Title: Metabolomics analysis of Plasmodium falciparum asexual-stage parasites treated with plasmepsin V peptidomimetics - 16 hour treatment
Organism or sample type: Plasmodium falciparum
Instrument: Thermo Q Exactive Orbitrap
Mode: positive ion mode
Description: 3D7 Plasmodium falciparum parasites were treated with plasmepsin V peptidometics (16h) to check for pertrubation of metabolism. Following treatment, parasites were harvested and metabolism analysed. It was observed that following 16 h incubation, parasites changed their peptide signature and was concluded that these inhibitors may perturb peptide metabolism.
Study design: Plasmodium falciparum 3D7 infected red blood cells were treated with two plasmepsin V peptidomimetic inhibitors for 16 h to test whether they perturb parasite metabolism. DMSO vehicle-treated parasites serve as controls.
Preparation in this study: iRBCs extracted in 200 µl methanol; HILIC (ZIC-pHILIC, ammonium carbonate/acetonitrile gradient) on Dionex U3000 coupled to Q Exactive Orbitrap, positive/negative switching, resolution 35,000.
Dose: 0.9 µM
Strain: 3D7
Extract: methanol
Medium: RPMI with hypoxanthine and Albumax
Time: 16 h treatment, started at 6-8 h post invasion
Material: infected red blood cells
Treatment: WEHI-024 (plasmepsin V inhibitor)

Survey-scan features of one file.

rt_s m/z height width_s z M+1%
648 118.054 2.0e5 7 - -
648 132.121 1.0e5 10 - -
648 413.789 1.0e5 10 - -
648 132.085 9.3e4 13 - -
648 132.094 8.1e4 7 - -
648 614.181 8.0e4 4 - -
649 343.189 1.6e5 12 - -
649 697.537 1.3e5 10 - -
649 676.206 1.1e5 27 - -
649 387.993 1.1e5 10 - -
649 176.066 1.1e5 10 - -
649 709.381 8.1e4 7 - -
649 118.107 7.9e4 6 - -
649 449.994 7.5e4 11 - -
649 156.077 7.2e4 20 - -
650 276.101 2.6e5 15 - -
650 263.196 1.3e5 8 - -
650 493.958 1.1e5 7 - -
650 698.391 9.4e4 10 - -
650 437.416 7.8e4 7 - -
650 344.030 6.8e4 3 - -
650 128.949 4.0e4 31 - -
650 782.375 4.0e4 11 - -
650 427.986 4.0e4 11 - -
650 133.100 3.8e4 8 - -
651 252.144 1.4e5 12 - -
651 747.268 1.3e5 10 - -
651 701.940 9.0e4 9 - -
651 855.598 7.3e4 6 - -
651 599.399 6.8e4 7 - -
651 322.022 6.4e4 9 - -
651 793.364 6.1e4 9 - -
651 763.937 3.7e4 9 - -
652 144.982 2.2e5 170 - -
652 384.187 1.9e5 12 - -
652 132.091 1.6e5 9 - -
652 282.030 1.5e5 7 - -
652 622.529 7.3e4 9 - -
652 139.050 6.8e4 12 - -
652 366.011 6.5e4 7 - -
652 703.498 6.0e4 9 - -
652 133.099 5.7e4 11 - -
653 227.114 1.3e5 21 - -
653 159.027 5.5e4 20 - -
654 192.138 1.3e5 209 - -
654 656.401 1.1e5 9 - -
654 462.349 7.0e4 10 2 81
654 622.619 6.6e4 11 - -
654 751.371 6.5e4 9 - -
655 595.977 7.4e4 11 - -
655 816.699 7.3e4 21 - -
655 319.895 5.3e4 11 - -
655 440.976 5.2e4 9 - -
655 299.712 4.7e4 9 - -
655 212.012 4.3e4 26 - -
656 472.375 8.8e4 6 - -
656 453.409 7.3e4 6 - -
656 112.087 6.6e4 7 - -
656 130.966 6.5e4 6 - -
656 425.859 5.0e4 8 - -
657 159.149 2.6e5 20 - -
657 146.980 1.1e5 100 - -
657 214.082 1.0e5 14 - -
657 622.438 8.9e4 6 - -
657 184.072 7.7e4 6 - -
657 253.923 6.5e4 8 - -
657 527.880 5.1e4 7 - -
657 128.070 4.6e4 14 - -
657 172.116 3.8e4 11 - -
657 937.771 3.7e4 11 - -
658 173.042 8.6e4 13 - -
658 340.191 4.4e4 17 - -
659 633.344 4.6e4 10 - -
659 717.828 4.3e4 12 - -
659 217.068 4.2e4 22 - -
660 622.350 1.1e5 10 - -
660 318.166 8.1e4 15 - -
660 926.782 7.9e4 18 - -
660 247.092 4.4e4 7 - -
660 895.783 4.3e4 10 - -
661 212.054 6.8e4 12 - -
661 885.790 5.5e4 9 - -
661 1094.746 5.4e4 17 - -
661 927.280 4.1e4 9 - -
662 570.846 1.2e5 12 - -
662 685.828 6.3e4 13 - -
662 1030.773 5.8e4 20 - -
662 822.792 4.2e4 16 - -
662 677.210 3.9e4 28 - -
662 114.091 9.6e4 19 - -
662 643.837 7.8e4 12 - -
662 212.062 6.6e4 20 - -
662 765.530 6.5e4 4 - -
662 195.065 6.1e4 5 - -
662 184.064 5.5e4 12 - -
662 157.060 4.8e4 12 - -
662 249.205 3.6e4 17 - -
663 289.158 1.1e5 19 2 40
663 663.847 1.0e5 15 - -
663 674.837 1.0e5 13 - -
663 789.818 1.0e5 13 - -
663 684.379 8.2e4 12 - -
663 727.818 8.1e4 13 - -
663 738.810 7.4e4 18 - -
663 759.315 6.2e4 9 - -
663 212.175 5.8e4 19 - -
663 284.222 5.7e4 11 - -
663 239.126 5.0e4 8 - -
664 171.113 3.5e5 189 - -
664 526.883 2.5e5 74 - -
664 579.864 8.4e4 9 - -
664 1010.763 8.2e4 6 - -
664 915.792 7.7e4 9 - -
664 177.091 6.9e4 4 - -
664 393.311 4.5e4 19 - -
665 884.792 1.5e5 17 - -
665 195.121 1.3e5 119 - -
665 212.129 1.2e5 8 - -
665 358.918 1.1e5 76 - -
665 100.112 1.1e5 21 - -
665 842.800 1.0e5 19 - -
665 247.166 9.0e4 12 - -
665 300.204 7.5e4 6 - -
665 453.277 7.4e4 44 - -
665 862.809 7.1e4 13 - -
665 212.936 6.9e4 23 - -
665 853.789 6.2e4 8 - -
665 676.808 6.2e4 10 - -
665 212.033 5.8e4 20 - -
665 495.882 5.5e4 4 - -
665 166.975 4.5e4 7 - -
666 150.079 6.6e4 9 - -
666 682.517 4.0e4 15 - -
666 614.809 3.9e4 13 - -
667 150.035 1.0e5 6 - -
667 769.809 8.5e4 12 - -
667 684.681 7.4e4 4 - -
667 791.357 5.2e4 6 - -
667 164.091 4.0e4 11 - -
668 405.951 5.5e4 9 - -
669 209.165 1.1e5 50 - -
669 234.015 1.1e5 12 - -
669 343.306 1.0e5 11 - -
669 150.070 8.8e4 10 - -
669 174.112 8.4e4 13 - -
669 190.133 5.6e4 5 - -
669 383.968 5.1e4 8 - -
670 811.801 4.9e4 7 - -
670 506.873 4.7e4 6 - -
670 517.865 4.3e4 8 - -
671 299.986 6.6e4 8 - -
671 221.092 4.9e4 22 - -
672 138.055 3.1e5 13 1 8
672 245.186 1.2e5 33 - -
672 194.022 7.6e4 10 - -
672 342.265 5.4e4 8 - -
672 236.180 5.2e4 19 - -
672 426.398 4.0e4 11 - -
672 613.932 4.0e4 6 - -
672 163.075 3.7e4 13 - -
673 373.233 9.9e4 77 - -
673 462.348 6.9e4 4 - -
673 339.978 5.3e4 9 - -
673 131.118 4.7e4 6 - -
674 172.040 3.9e5 14 - -
674 162.112 3.0e5 18 - -
674 300.204 7.7e4 17 - -
674 102.055 6.3e4 11 - -
674 183.065 5.1e4 6 - -
674 749.361 4.2e4 8 - -
675 230.247 3.7e5 54 1 20
675 873.798 6.2e4 8 - -
675 787.666 6.0e4 6 - -
675 302.564 5.4e4 11 - -
675 665.382 4.7e4 7 - -
676 100.112 1.0e5 30 - -
676 413.789 8.6e4 4 - -
676 249.061 8.2e4 13 - -
676 128.070 5.7e4 6 - -
676 231.123 4.7e4 6 - -
676 118.065 4.4e4 10 - -
676 289.053 4.1e4 16 - -
676 355.024 4.0e4 14 - -
677 227.079 3.5e5 17 1 13
677 590.856 9.4e4 5 - -
677 599.401 5.7e4 17 - -
678 155.054 8.3e4 9 - -
678 88.076 7.1e4 5 - -
678 250.051 5.7e4 11 - -
679 234.095 2.5e5 17 - -
679 256.079 6.6e4 14 - -
679 508.846 6.0e4 30 - -
679 194.048 5.5e4 13 - -
679 243.052 4.4e4 13 - -
679 212.178 3.9e4 29 - -
680 189.074 1.0e5 18 - -
680 579.864 9.9e4 18 - -
680 133.072 5.9e4 10 - -
680 999.774 5.7e4 17 - -
680 190.107 5.5e4 7 - -
680 915.791 5.4e4 9 - -
680 170.117 4.9e4 8 - -
681 636.791 4.0e4 20 - -
681 172.097 3.8e4 16 - -
682 968.773 8.3e4 42 - -
683 694.846 1.4e5 49 - -
683 212.122 6.3e4 9 - -
683 277.089 4.9e4 15 - -
683 217.068 4.7e4 8 - -
683 517.865 4.3e4 11 - -
684 340.881 3.2e5 79 - -
684 1021.756 4.0e4 9 - -
684 885.796 3.7e4 9 - -
684 144.081 3.6e4 20 - -
685 716.829 2.0e5 52 - -
686 205.118 3.1e5 16 1 10
686 800.810 2.0e5 53 - -
686 424.863 1.1e5 66 - -
686 215.094 1.0e5 19 - -
686 590.855 7.5e4 23 - -
686 340.191 5.8e4 23 - -
686 412.796 4.8e4 7 - -
686 957.783 4.6e4 17 - -
686 227.139 4.5e4 7 - -
687 380.900 1.9e5 74 - -
687 747.827 9.9e4 15 - -
687 842.800 9.7e4 14 - -
687 658.774 7.8e4 23 - -
687 213.123 6.8e4 22 - -
687 1114.756 4.5e4 7 - -
687 294.206 3.9e4 17 - -
687 990.752 3.7e4 8 - -
688 318.899 2.7e5 79 - -
688 610.863 1.3e5 65 - -
688 789.818 9.2e4 21 - -
688 601.847 8.5e4 6 - -
688 831.809 8.2e4 32 - -
688 1052.756 7.5e4 21 - -
688 442.901 6.3e4 48 - -
688 684.379 5.9e4 10 - -
688 862.808 5.8e4 15 - -
688 372.249 4.5e4 5 - -
689 274.910 3.6e5 80 - -
689 621.855 1.3e5 26 - -
689 570.847 1.1e5 31 - -
689 654.828 1.1e5 30 - -
689 212.936 8.2e4 32 - -
689 393.863 6.4e4 24 - -
689 1010.763 5.3e4 16 - -
689 937.772 4.9e4 14 - -
690 705.837 1.1e5 28 - -
690 358.892 6.1e4 23 - -
690 559.856 6.0e4 10 - -
690 822.792 5.9e4 26 - -
691 402.882 1.7e5 65 - -
691 252.928 1.3e5 69 - -
691 946.790 6.7e4 22 - -
691 274.936 6.0e4 6 - -
692 246.092 2.8e5 19 1 12
692 486.867 1.1e5 59 - -
692 537.873 6.5e4 17 - -
692 326.280 4.1e4 26 - -
692 548.865 1.9e5 66 - -
692 758.819 1.2e5 17 - -
692 127.050 1.1e5 11 - -
692 895.783 4.2e4 15 - -
692 268.072 4.0e4 11 - -
692 760.582 3.8e4 7 - -
693 632.846 2.2e5 54 - -
693 218.121 1.8e5 21 - -
693 552.810 1.1e5 34 - -
693 685.828 8.2e4 7 - -
693 163.133 4.1e4 5 - -
694 446.845 2.4e5 63 - -
694 676.809 4.8e4 9 - -
695 684.681 4.5e4 7 - -
695 262.103 3.9e4 7 - -
696 462.348 6.6e4 7 2 49
696 199.169 5.6e4 24 - -
696 349.135 4.2e4 14 - -
697 154.134 3.2e5 16 - -
697 220.105 1.3e5 14 - -
697 212.122 8.6e4 16 - -
697 95.060 6.8e4 11 - -
697 340.315 6.1e4 12 - -
697 230.139 5.4e4 14 - -
698 413.859 1.0e5 32 - -
698 486.836 8.7e4 34 - -
698 165.054 4.9e4 9 - -
698 506.873 4.9e4 12 - -
699 212.061 1.2e5 16 - -
699 160.133 7.9e4 12 - -
699 676.206 6.3e4 7 - -
699 592.799 5.3e4 7 - -
699 811.800 4.5e4 6 - -
699 151.032 4.3e4 7 - -
700 191.102 1.9e5 13 - -
700 464.882 1.6e5 60 - -
700 88.075 6.5e4 15 - -
700 175.119 5.5e4 6 - -
700 212.174 4.3e4 9 - -
700 129.102 4.2e4 10 - -
700 261.087 3.6e4 6 - -
701 100.112 9.6e4 18 - -
701 853.791 3.7e4 7 - -
702 302.564 6.4e4 7 - -
702 352.116 5.2e4 12 - -
702 495.882 4.3e4 9 - -
703 380.874 2.2e5 68 - -
703 682.518 5.2e4 13 - -
703 530.828 4.6e4 23 - -
703 332.257 3.6e4 6 - -
704 212.128 8.4e4 17 - -
704 340.327 5.9e4 27 - -
704 344.309 4.1e4 8 - -
705 212.133 1.4e5 9 - -
705 669.436 4.7e4 13 - -
706 778.828 1.1e5 61 - -
706 227.086 5.5e4 8 - -
706 187.079 5.3e4 13 - -
706 440.829 4.6e4 8 - -
706 266.061 3.8e4 9 - -
707 296.918 2.7e5 85 - -
707 148.039 6.7e4 21 - -
708 362.085 5.3e4 17 - -
710 104.070 1.4e5 76 - -
710 144.102 1.1e5 14 - -
710 267.155 9.8e4 30 - -
710 212.112 8.9e4 12 - -
710 177.091 5.8e4 8 - -
710 302.565 5.8e4 4 - -
710 466.173 5.2e4 17 - -
710 246.083 4.3e4 6 - -
710 351.175 4.2e4 16 - -
710 192.123 3.8e4 14 - -
711 168.065 8.8e4 31 - -
711 230.113 5.6e4 14 - -
711 212.015 4.6e4 15 - -
712 265.179 3.6e4 33 - -
712 362.022 3.6e4 23 - -
712 946.787 3.5e4 4 - -
713 357.282 6.9e4 42 - -
713 158.154 4.9e4 9 - -
713 196.133 4.7e4 8 - -
713 152.068 4.6e4 5 - -
713 312.217 3.9e4 26 - -
714 194.084 1.3e5 86 - -
714 148.097 6.4e4 17 - -
714 497.337 4.7e4 22 - -
714 256.081 3.9e4 16 - -
715 453.277 6.6e4 11 - -
716 348.772 5.0e4 8 - -
717 455.166 1.5e5 29 - -
717 126.055 1.2e5 38 - -
717 413.790 7.8e4 5 - -
717 329.004 5.4e4 7 - -
717 341.174 3.6e4 10 - -
718 146.165 4.6e4 11 - -
718 154.059 3.9e4 7 - -
719 178.107 2.1e5 14 - -
719 227.114 1.2e5 18 - -
719 235.117 1.0e5 85 - -
719 250.188 5.6e4 12 - -
719 618.180 5.4e4 9 - -
719 238.071 5.3e4 8 - -
719 526.372 4.7e4 6 - -
719 206.091 4.7e4 12 - -
720 146.081 2.8e5 15 - -
720 166.050 2.7e5 143 - -
720 212.079 1.5e5 45 - -
720 144.065 5.6e4 26 - -
720 145.097 4.1e4 9 - -
721 465.168 1.7e5 26 - -
721 760.581 5.1e4 22 - -
721 183.026 4.1e4 4 - -
722 327.008 5.6e4 15 - -
722 285.241 4.2e4 21 - -
722 771.903 3.8e4 12 - -
722 163.133 3.7e4 8 - -
722 212.018 3.7e4 8 - -
723 260.053 2.2e5 36 1 9
723 400.243 8.7e4 52 - -
723 192.087 8.0e4 11 - -
723 173.042 6.8e4 5 - -
723 152.056 6.0e4 11 - -
723 497.979 4.7e4 10 - -
724 268.014 2.0e5 16 - -
724 339.176 1.5e5 14 - -
724 212.116 1.4e5 82 - -
724 435.979 7.4e4 15 - -
724 392.287 7.3e4 19 - -
724 212.175 6.1e4 10 - -
724 212.133 5.2e4 12 - -
724 787.667 4.8e4 9 - -
724 294.206 4.7e4 18 - -
724 226.180 4.4e4 8 - -
725 212.067 8.9e4 93 - -
725 581.961 7.8e4 16 - -
725 118.095 6.9e4 11 - -
725 228.134 4.0e4 13 - -
